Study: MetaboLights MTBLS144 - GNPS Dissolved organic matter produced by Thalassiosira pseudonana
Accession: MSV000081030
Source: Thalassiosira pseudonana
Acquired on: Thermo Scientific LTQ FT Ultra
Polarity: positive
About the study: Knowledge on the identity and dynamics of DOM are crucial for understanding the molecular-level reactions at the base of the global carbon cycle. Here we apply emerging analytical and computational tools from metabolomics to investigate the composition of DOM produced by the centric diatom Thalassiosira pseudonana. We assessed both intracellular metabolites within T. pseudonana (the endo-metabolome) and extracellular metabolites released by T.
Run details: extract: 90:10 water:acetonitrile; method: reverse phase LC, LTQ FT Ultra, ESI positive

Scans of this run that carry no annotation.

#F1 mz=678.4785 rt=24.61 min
631.9459 = 17, 631.1282 = 23, 573.3229 = 26, 535.2115 = 18, 485.0723 = 17, 343.3710 = 18, 335.0299 = 27, 291.2727 = 100, 235.2167 = 22, 221.1313 = 25

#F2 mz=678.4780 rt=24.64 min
617.2208 = 34, 609.6392 = 17, 579.4187 = 21, 573.1356 = 27, 484.7905 = 20, 309.3165 = 20, 291.2399 = 100, 279.2104 = 17, 247.2610 = 26, 235.2012 = 31

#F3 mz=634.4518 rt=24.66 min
573.1671 = 22, 529.1247 = 13, 511.2683 = 15, 491.0251 = 44, 335.2570 = 34, 299.2991 = 18, 291.2113 = 100, 279.0236 = 17, 255.1817 = 15, 221.0139 = 16

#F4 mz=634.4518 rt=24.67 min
573.2792 = 25, 529.1904 = 16, 491.2496 = 40, 485.1648 = 13, 422.7392 = 20, 335.1534 = 35, 291.1056 = 100, 289.2886 = 10, 247.1534 = 19, 235.0870 = 30

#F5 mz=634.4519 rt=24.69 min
573.1652 = 32, 529.1710 = 44, 491.0943 = 61, 335.0247 = 61, 317.0728 = 34, 309.0012 = 19, 291.2894 = 100, 265.0809 = 17, 235.1942 = 21, 221.0855 = 19

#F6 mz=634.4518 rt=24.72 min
598.9744 = 22, 541.7601 = 21, 529.1324 = 43, 491.1599 = 67, 335.0591 = 59, 309.1010 = 26, 291.2608 = 100, 265.2784 = 22, 247.2902 = 29, 235.0577 = 22

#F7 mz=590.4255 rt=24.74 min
545.0264 = 12, 485.3080 = 22, 447.2545 = 47, 359.1088 = 9, 335.0952 = 25, 317.1803 = 7, 291.2105 = 100, 255.1882 = 9, 220.9851 = 7, 177.0153 = 8

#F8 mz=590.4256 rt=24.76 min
529.1440 = 15, 485.2098 = 34, 447.0930 = 49, 378.8162 = 14, 335.0131 = 45, 291.1954 = 100, 255.2202 = 11, 247.2240 = 15, 235.2337 = 20, 177.1786 = 10

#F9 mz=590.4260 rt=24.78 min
544.4043 = 16, 529.3163 = 24, 485.2994 = 28, 447.0901 = 79, 343.2379 = 10, 334.9022 = 29, 291.2258 = 100, 247.2878 = 12, 235.0272 = 28, 221.0893 = 17

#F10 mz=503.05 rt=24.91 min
360.0659 = 3, 359.0880 = 11, 317.8325 = 11, 316.8949 = 100, 291.1606 = 3, 165.0778 = 2

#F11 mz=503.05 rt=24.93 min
359.0744 = 10, 357.7393 = 2, 317.8506 = 10, 316.9009 = 100, 291.2942 = 4

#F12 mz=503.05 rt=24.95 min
360.1982 = 3, 359.1295 = 10, 317.9312 = 12, 316.8694 = 100, 291.1298 = 4

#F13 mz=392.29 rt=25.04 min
279.9385 = 3, 278.9441 = 21, 260.7228 = 2, 260.0048 = 3, 166.9602 = 23, 149.9680 = 9, 148.9545 = 100

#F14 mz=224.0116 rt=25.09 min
197.1456 = 3, 196.0908 = 14, 184.0181 = 5, 182.9667 = 100, 182.0343 = 12, 168.1801 = 6, 149.0410 = 2, 143.1898 = 4

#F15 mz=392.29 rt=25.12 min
278.8814 = 19, 260.7801 = 4, 167.9633 = 2, 166.9709 = 26, 149.9742 = 11, 149.0053 = 100

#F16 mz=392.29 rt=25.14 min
280.0302 = 3, 278.9763 = 16, 166.9416 = 25, 149.9742 = 8, 148.9958 = 100

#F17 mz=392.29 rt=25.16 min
280.0611 = 4, 278.9314 = 18, 260.7919 = 2, 260.2670 = 3, 167.0175 = 25, 150.0253 = 7, 149.0227 = 100

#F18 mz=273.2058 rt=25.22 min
259.1232 = 4, 241.0337 = 100, 217.0531 = 5, 199.0823 = 60, 185.1178 = 21, 139.0184 = 3

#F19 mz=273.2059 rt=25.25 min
259.1193 = 2, 241.0521 = 100, 231.9050 = 2, 217.0965 = 4, 199.0530 = 69, 185.0237 = 24, 168.0197 = 3, 149.0854 = 3

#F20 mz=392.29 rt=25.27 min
279.9981 = 5, 278.9539 = 19, 168.0738 = 2, 167.0202 = 23, 149.9482 = 9, 149.0281 = 100

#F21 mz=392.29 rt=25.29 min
279.9545 = 4, 278.9068 = 19, 260.1738 = 4, 167.0136 = 24, 150.0139 = 9, 149.0015 = 100

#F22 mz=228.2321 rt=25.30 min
192.1039 = 13, 191.1850 = 42, 186.9156 = 24, 158.9544 = 37, 158.1297 = 16, 130.0608 = 23, 116.0827 = 38, 102.0730 = 100, 88.0980 = 84, 74.0411 = 17

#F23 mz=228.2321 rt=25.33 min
191.1368 = 43, 186.9951 = 31, 158.9736 = 92, 149.0324 = 11, 135.1123 = 18, 130.1434 = 29, 116.1073 = 53, 109.1435 = 13, 102.1055 = 100, 88.1095 = 86

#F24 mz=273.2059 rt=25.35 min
240.9768 = 26, 239.9435 = 2, 233.0139 = 2, 199.1468 = 11, 185.1291 = 5, 168.1049 = 2, 160.9721 = 74, 143.0864 = 100, 128.9879 = 9, 111.0933 = 15

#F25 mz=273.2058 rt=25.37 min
241.0933 = 13, 199.0727 = 9, 185.0484 = 2, 160.9975 = 78, 143.0692 = 100, 129.0573 = 7, 111.0517 = 17

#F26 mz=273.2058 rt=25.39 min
241.1836 = 14, 231.7894 = 2, 199.0833 = 12, 185.1315 = 5, 168.0430 = 3, 161.0092 = 66, 143.0191 = 100, 129.1129 = 10, 111.0458 = 15

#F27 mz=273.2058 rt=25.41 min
240.9322 = 39, 231.2112 = 3, 216.9608 = 3, 199.0892 = 29, 185.0740 = 11, 167.9761 = 6, 160.9918 = 70, 143.0249 = 100, 128.9872 = 8, 111.0924 = 16

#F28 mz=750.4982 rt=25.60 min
713.6287 = 39, 711.4120 = 37, 705.1300 = 100, 704.1916 = 21, 703.5838 = 37, 668.1134 = 19, 564.5493 = 22, 319.1536 = 21, 291.2656 = 55, 235.2309 = 20

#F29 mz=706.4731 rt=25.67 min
661.5212 = 60, 661.0084 = 63, 660.5084 = 40, 636.5557 = 35, 580.1610 = 30, 579.1899 = 79, 327.2563 = 60, 292.2234 = 30, 291.2128 = 100, 247.2177 = 33

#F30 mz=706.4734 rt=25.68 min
661.1077 = 29, 659.5746 = 20, 658.9452 = 20, 580.2910 = 39, 573.3897 = 23, 535.3140 = 35, 424.8952 = 20, 326.9706 = 20, 291.2580 = 100, 247.0953 = 21

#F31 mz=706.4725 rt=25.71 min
660.8158 = 81, 660.1013 = 14, 658.7495 = 22, 638.8759 = 14, 580.1774 = 33, 579.3624 = 79, 335.0405 = 22, 327.1840 = 13, 291.2310 = 100, 247.2228 = 20

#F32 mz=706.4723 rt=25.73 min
661.7954 = 34, 661.1271 = 71, 637.9482 = 28, 580.4893 = 34, 579.6324 = 31, 579.1289 = 100, 453.0780 = 31, 335.3217 = 40, 327.0286 = 44, 291.3044 = 94

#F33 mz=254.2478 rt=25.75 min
219.1899 = 100, 163.1017 = 15, 149.1243 = 18, 137.0397 = 6, 135.0720 = 14, 123.0576 = 10, 121.1035 = 8, 109.1037 = 9, 95.0938 = 9, 81.0479 = 5

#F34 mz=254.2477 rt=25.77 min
219.1779 = 100, 163.0905 = 15, 149.1774 = 19, 137.1157 = 6, 135.0713 = 14, 125.0929 = 4, 123.1605 = 7, 121.1151 = 7, 111.1415 = 5, 81.0927 = 5

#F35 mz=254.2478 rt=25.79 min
219.1784 = 100, 163.1104 = 13, 153.1492 = 4, 149.1317 = 18, 137.1708 = 6, 135.1087 = 14, 125.0259 = 5, 121.0699 = 8, 109.0870 = 7, 95.1216 = 7

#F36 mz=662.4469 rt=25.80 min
618.3950 = 23, 617.1358 = 55, 616.4814 = 14, 615.6816 = 14, 603.0029 = 16, 491.0248 = 31, 335.2012 = 15, 292.2301 = 14, 291.1919 = 100, 247.2960 = 38

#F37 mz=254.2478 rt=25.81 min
219.1973 = 100, 163.1338 = 16, 149.1231 = 17, 137.1364 = 7, 135.1169 = 14, 123.1635 = 9, 121.1016 = 8, 109.1247 = 10, 97.0130 = 6, 95.1121 = 6

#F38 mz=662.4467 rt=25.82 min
617.5490 = 46, 617.0195 = 33, 616.1695 = 26, 491.0664 = 32, 481.0571 = 30, 291.3120 = 100, 289.2209 = 28, 255.2354 = 22, 247.1602 = 78, 221.2332 = 25

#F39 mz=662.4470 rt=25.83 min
627.5161 = 27, 618.4329 = 57, 616.9410 = 100, 616.2640 = 21, 551.1845 = 21, 491.2035 = 17, 334.9870 = 29, 292.1662 = 25, 291.2503 = 63, 247.2813 = 27

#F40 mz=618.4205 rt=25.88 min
574.3447 = 16, 573.3964 = 64, 572.8705 = 44, 485.0864 = 15, 447.2883 = 41, 403.2009 = 18, 335.1194 = 23, 292.2484 = 21, 291.3116 = 100, 205.2094 = 17

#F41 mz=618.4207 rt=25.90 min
574.2624 = 12, 573.4017 = 85, 572.8177 = 17, 448.3237 = 14, 447.0419 = 47, 359.2706 = 17, 317.1401 = 12, 292.1691 = 14, 291.1830 = 100, 247.1111 = 29

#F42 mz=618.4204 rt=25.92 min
574.0854 = 24, 573.2234 = 100, 570.8642 = 21, 528.9233 = 22, 448.3271 = 29, 447.2183 = 64, 335.0178 = 22, 291.2173 = 99, 247.1860 = 29, 209.1318 = 24

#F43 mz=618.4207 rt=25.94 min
574.1274 = 33, 573.1787 = 81, 571.4967 = 13, 550.8382 = 13, 447.9269 = 13, 446.9513 = 29, 431.2943 = 12, 291.2375 = 100, 273.2907 = 12, 247.2454 = 36

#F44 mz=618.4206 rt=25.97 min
590.9072 = 20, 574.3620 = 58, 573.3251 = 100, 549.4187 = 17, 448.2193 = 20, 447.2103 = 65, 408.3366 = 25, 313.0796 = 23, 291.2986 = 83, 247.1645 = 19

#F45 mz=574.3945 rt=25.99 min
533.1063 = 21, 529.1877 = 100, 403.0343 = 64, 359.0644 = 15, 335.1045 = 24, 318.7327 = 21, 291.8822 = 12, 291.1906 = 52, 247.2454 = 11, 209.1459 = 13

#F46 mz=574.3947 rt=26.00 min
530.2178 = 12, 529.0634 = 100, 404.1636 = 11, 403.2105 = 63, 335.0970 = 26, 319.9424 = 12, 318.9890 = 16, 291.1568 = 41, 247.1818 = 23, 165.1791 = 11

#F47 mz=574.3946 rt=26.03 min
530.0396 = 20, 529.1973 = 91, 403.0886 = 100, 335.2319 = 23, 319.9716 = 18, 319.0388 = 24, 291.2816 = 40, 247.0941 = 13, 208.8626 = 20, 177.1361 = 13

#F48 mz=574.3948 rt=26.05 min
530.1917 = 22, 529.1566 = 100, 403.2183 = 91, 335.1166 = 15, 320.8208 = 18, 318.7737 = 30, 317.2187 = 18, 315.1329 = 17, 291.1780 = 30, 209.0746 = 15

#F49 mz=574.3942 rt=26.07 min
529.1824 = 100, 403.1626 = 82, 342.0791 = 15, 336.3734 = 13, 335.1901 = 18, 319.9555 = 25, 319.0358 = 54, 291.2578 = 77, 221.0730 = 17, 209.1194 = 48

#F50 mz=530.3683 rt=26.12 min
486.1796 = 11, 485.1533 = 80, 484.3266 = 9, 471.3065 = 10, 360.0551 = 15, 359.1099 = 100, 291.1614 = 18, 247.2307 = 9, 209.2433 = 11, 165.0393 = 15

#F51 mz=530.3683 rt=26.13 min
486.2626 = 11, 485.1128 = 94, 461.8689 = 4, 360.1125 = 8, 359.1228 = 100, 335.1296 = 5, 316.2838 = 6, 291.1843 = 35, 271.1530 = 6, 165.1692 = 14

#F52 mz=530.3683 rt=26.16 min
486.0504 = 15, 485.1956 = 100, 483.5154 = 8, 460.8240 = 6, 394.9416 = 8, 360.1505 = 19, 359.1884 = 64, 335.8870 = 6, 291.1063 = 26, 271.2843 = 9

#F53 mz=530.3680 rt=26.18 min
486.1707 = 11, 485.3181 = 62, 484.7667 = 32, 483.8726 = 7, 359.1743 = 100, 335.1538 = 16, 292.2017 = 7, 291.2360 = 31, 235.1999 = 6, 165.1105 = 21

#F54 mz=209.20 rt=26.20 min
169.0484 = 3, 168.0733 = 10, 166.8790 = 5, 127.0705 = 100

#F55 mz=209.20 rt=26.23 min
168.9577 = 2, 168.0374 = 4, 167.0367 = 5, 127.1344 = 100

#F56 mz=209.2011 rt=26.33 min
168.8400 = 3, 167.8807 = 8, 167.1402 = 5, 127.1147 = 100

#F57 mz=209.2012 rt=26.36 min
168.8312 = 4, 167.9220 = 3, 167.0366 = 4, 166.0470 = 2, 127.1247 = 100, 100.1189 = 4

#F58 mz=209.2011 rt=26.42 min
181.0597 = 2, 169.0201 = 3, 167.9569 = 12, 167.1307 = 3, 128.1623 = 10, 127.1511 = 100

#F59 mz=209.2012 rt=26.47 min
167.9909 = 5, 166.9796 = 3, 141.0331 = 3, 127.1454 = 100

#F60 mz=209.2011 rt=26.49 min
168.0451 = 6, 167.0595 = 2, 161.9885 = 2, 128.1581 = 7, 127.0958 = 100

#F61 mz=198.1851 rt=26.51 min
157.1509 = 53, 155.9413 = 100, 143.1251 = 15, 141.1052 = 12, 125.1222 = 9, 108.1102 = 6, 107.0604 = 50, 95.0866 = 42, 80.0910 = 5, 71.0980 = 21

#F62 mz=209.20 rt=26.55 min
168.9944 = 3, 167.9738 = 11, 167.0659 = 3, 154.0914 = 2, 128.0921 = 6, 127.1196 = 100

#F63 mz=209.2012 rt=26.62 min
181.1261 = 3, 168.9438 = 3, 167.9726 = 11, 128.1587 = 6, 127.1273 = 100

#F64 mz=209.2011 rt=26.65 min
167.9599 = 5, 134.8958 = 2, 127.1176 = 100

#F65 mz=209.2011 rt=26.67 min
168.8870 = 4, 168.0809 = 5, 167.1494 = 4, 127.0744 = 100, 125.1146 = 2

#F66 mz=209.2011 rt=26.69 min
169.0410 = 2, 168.0746 = 8, 149.1144 = 3, 127.1557 = 100, 125.8356 = 3, 83.0624 = 2

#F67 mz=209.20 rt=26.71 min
168.9585 = 3, 168.0719 = 3, 167.1613 = 2, 162.9336 = 2, 162.0449 = 2, 128.1314 = 9, 127.1419 = 100, 109.0762 = 2

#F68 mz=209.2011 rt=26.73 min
168.1690 = 2, 141.0626 = 3, 128.0683 = 7, 127.1641 = 100, 100.0755 = 3

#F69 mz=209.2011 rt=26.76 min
209.2003 = 100, 168.9177 = 1, 167.9716 = 2, 167.0324 = 2, 127.1126 = 41

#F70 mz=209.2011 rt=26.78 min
169.0175 = 2, 166.9321 = 4, 162.1835 = 4, 127.1487 = 100

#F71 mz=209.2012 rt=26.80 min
180.0487 = 2, 173.1420 = 2, 168.9815 = 2, 168.0116 = 5, 128.0840 = 8, 127.0590 = 100

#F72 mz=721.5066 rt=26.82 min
687.1801 = 21, 676.2321 = 28, 673.9844 = 32, 663.1675 = 33, 653.6511 = 34, 652.8451 = 86, 617.1603 = 25, 595.4366 = 100, 579.8330 = 46, 480.7602 = 20

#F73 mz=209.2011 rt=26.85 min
168.0315 = 7, 166.8374 = 2, 166.0636 = 4, 163.0006 = 2, 141.1703 = 2, 127.1414 = 100, 121.1242 = 2, 100.0781 = 6

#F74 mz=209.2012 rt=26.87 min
168.0714 = 65, 167.0596 = 34, 153.1507 = 21, 149.1660 = 14, 141.1621 = 12, 128.1295 = 100

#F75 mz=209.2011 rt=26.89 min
167.9470 = 8, 167.0498 = 5, 128.1365 = 3, 127.1255 = 100, 100.1241 = 3

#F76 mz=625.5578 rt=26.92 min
589.8594 = 17, 578.7729 = 62, 569.0214 = 42, 552.5243 = 22, 551.2659 = 100, 374.3227 = 17, 373.3075 = 56, 370.2440 = 16, 369.3182 = 39, 311.0406 = 18

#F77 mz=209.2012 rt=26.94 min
180.1755 = 3, 169.0622 = 6, 167.9352 = 5, 167.0389 = 6, 149.1022 = 3, 127.0948 = 100

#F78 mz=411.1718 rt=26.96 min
370.0166 = 18, 369.0703 = 100, 326.9900 = 11

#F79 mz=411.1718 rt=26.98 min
370.0969 = 16, 369.0674 = 100, 328.1775 = 3, 327.0399 = 15

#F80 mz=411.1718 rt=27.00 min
370.1024 = 15, 369.0153 = 100, 327.0156 = 15

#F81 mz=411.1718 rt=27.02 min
370.0684 = 18, 369.0821 = 100, 327.9460 = 2, 327.0207 = 16

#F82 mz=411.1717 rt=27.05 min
370.0861 = 19, 369.0156 = 100, 328.0025 = 3, 327.0439 = 14

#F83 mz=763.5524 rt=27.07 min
726.8140 = 35, 725.4448 = 39, 705.1138 = 42, 703.8362 = 38, 552.7108 = 71, 551.4023 = 42, 536.4585 = 100, 509.6941 = 36, 508.2652 = 57, 507.2548 = 57

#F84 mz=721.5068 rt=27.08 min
675.1317 = 100, 674.4424 = 100, 662.6501 = 33, 661.3543 = 30, 595.3113 = 79, 594.3923 = 36, 583.9882 = 37, 583.2422 = 29, 511.0528 = 27, 508.5832 = 29

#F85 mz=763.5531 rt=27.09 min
727.2061 = 44, 716.7015 = 30, 682.3026 = 64, 633.9882 = 32, 626.8281 = 33, 536.5316 = 100, 497.1107 = 26, 491.1796 = 27, 391.1749 = 25, 326.0952 = 45

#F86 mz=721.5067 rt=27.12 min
674.9218 = 100, 662.4667 = 52, 661.2633 = 51, 653.0189 = 77, 595.1262 = 33, 568.7147 = 38, 565.1040 = 56, 534.3102 = 41, 469.0820 = 59, 342.8775 = 56

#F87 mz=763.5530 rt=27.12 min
732.5039 = 64, 721.9013 = 72, 717.5459 = 100, 716.8154 = 62, 699.3138 = 66, 695.7291 = 43, 538.6906 = 92, 536.4295 = 58, 535.5762 = 98, 490.3282 = 58

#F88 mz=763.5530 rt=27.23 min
728.4020 = 62, 716.6771 = 40, 694.4454 = 54, 647.4994 = 46, 627.2753 = 73, 626.3195 = 36, 536.4567 = 100, 422.5015 = 36, 398.2516 = 45, 353.2251 = 35

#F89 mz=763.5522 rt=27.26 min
726.9464 = 32, 716.9037 = 40, 694.8672 = 47, 680.8026 = 28, 603.3892 = 53, 558.6792 = 28, 552.3622 = 27, 536.6311 = 100, 535.0831 = 71, 528.0173 = 32

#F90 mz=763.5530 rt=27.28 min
716.8057 = 42, 695.6283 = 100, 688.4836 = 38, 640.8058 = 32, 636.1470 = 46, 615.8182 = 34, 577.0420 = 34, 536.4285 = 30, 520.0311 = 20, 426.4034 = 28

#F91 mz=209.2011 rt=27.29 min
169.1584 = 3, 167.8888 = 4, 127.1409 = 100, 100.0260 = 4

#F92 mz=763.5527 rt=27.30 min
726.6802 = 51, 717.2464 = 30, 716.5004 = 71, 695.4549 = 71, 680.2482 = 33, 607.5358 = 53, 576.2391 = 44, 552.1957 = 41, 536.4719 = 100, 535.3949 = 58

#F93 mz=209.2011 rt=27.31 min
209.2033 = 100, 168.0670 = 2, 166.9088 = 2, 128.1422 = 3, 127.1124 = 34, 83.0268 = 1

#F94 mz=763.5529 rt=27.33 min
722.0074 = 17, 717.0615 = 70, 705.8676 = 16, 694.7740 = 50, 682.5319 = 17, 629.0057 = 35, 624.9216 = 17, 548.8618 = 29, 536.5134 = 100, 484.0825 = 27

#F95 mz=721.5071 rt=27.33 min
698.7153 = 44, 686.0019 = 58, 676.6136 = 100, 674.1743 = 59, 652.1190 = 63, 600.6617 = 42, 595.2695 = 57, 471.4939 = 45, 469.0437 = 45, 414.1104 = 63

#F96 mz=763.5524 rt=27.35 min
723.0508 = 28, 722.3102 = 34, 717.5497 = 86, 704.2448 = 44, 644.7871 = 49, 627.6685 = 26, 536.4971 = 100, 535.9721 = 30, 448.2621 = 41, 360.3377 = 40

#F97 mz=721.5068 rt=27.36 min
675.3704 = 100, 674.6938 = 100, 658.9623 = 63, 652.8161 = 99, 584.9479 = 42, 555.6593 = 39, 453.2466 = 49, 423.1731 = 37, 327.0600 = 50, 250.9415 = 55

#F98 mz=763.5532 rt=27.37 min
727.3679 = 29, 717.0079 = 37, 695.4538 = 60, 694.6760 = 74, 694.0611 = 57, 671.0688 = 44, 552.0201 = 28, 536.4515 = 100, 535.2867 = 60, 506.9759 = 67

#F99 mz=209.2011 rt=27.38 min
167.9564 = 10, 167.0011 = 8, 128.0832 = 6, 127.1208 = 100, 100.0597 = 4, 83.0817 = 3

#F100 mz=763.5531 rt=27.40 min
717.8998 = 26, 716.9885 = 25, 713.9760 = 35, 695.2352 = 29, 693.8940 = 33, 638.0369 = 27, 536.4728 = 100, 535.3883 = 43, 507.9544 = 28, 412.3937 = 26
